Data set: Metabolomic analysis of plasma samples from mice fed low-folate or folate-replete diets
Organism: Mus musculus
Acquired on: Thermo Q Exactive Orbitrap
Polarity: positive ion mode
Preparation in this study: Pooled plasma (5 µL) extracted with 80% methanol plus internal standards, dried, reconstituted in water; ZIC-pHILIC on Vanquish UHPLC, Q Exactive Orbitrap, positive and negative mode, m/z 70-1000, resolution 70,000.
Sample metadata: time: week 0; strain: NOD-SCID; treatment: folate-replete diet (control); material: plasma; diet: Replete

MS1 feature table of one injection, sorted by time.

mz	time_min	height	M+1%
253.128	3.28	8.0e5	-
270.155	3.28	3.0e5	-
621.314	3.28	2.8e5	-
242.223	3.28	1.8e5	-
87.511	3.28	1.7e5	-
73.076	3.28	1.3e5	-
272.186	3.28	1.2e5	-
250.094	3.28	9.9e4	-
137.071	3.28	9.8e4	-
142.078	3.28	9.4e4	-
380.173	3.28	7.5e4	-
284.147	3.30	1.6e5	-
116.115	3.30	1.4e5	-
98.060	3.30	1.3e5	-
115.054	3.30	1.1e5	-
297.123	3.30	1.0e5	-
922.783	3.30	1.0e5	-
150.121	3.30	1.0e5	-
878.807	3.30	7.8e4	-
177.055	3.32	1.4e5	-
174.149	3.32	1.2e5	-
170.127	3.34	3.6e5	-
621.564	3.34	2.1e5	-
99.044	3.34	1.9e5	-
189.124	3.34	1.2e5	-
690.617	3.34	9.8e4	-
112.076	3.34	9.5e4	-
135.117	3.34	8.7e4	-
227.128	3.34	8.1e4	-
157.083	3.34	7.4e4	-
449.108	3.36	1.8e5	-
274.165	3.36	1.3e5	-
91.971	3.36	1.2e5	-
261.121	3.36	9.9e4	-
413.213	3.36	7.6e4	-
168.102	3.38	3.9e5	-
461.108	3.38	3.4e5	28
228.232	3.38	1.7e5	-
245.138	3.38	1.7e5	-
705.581	3.38	1.7e5	-
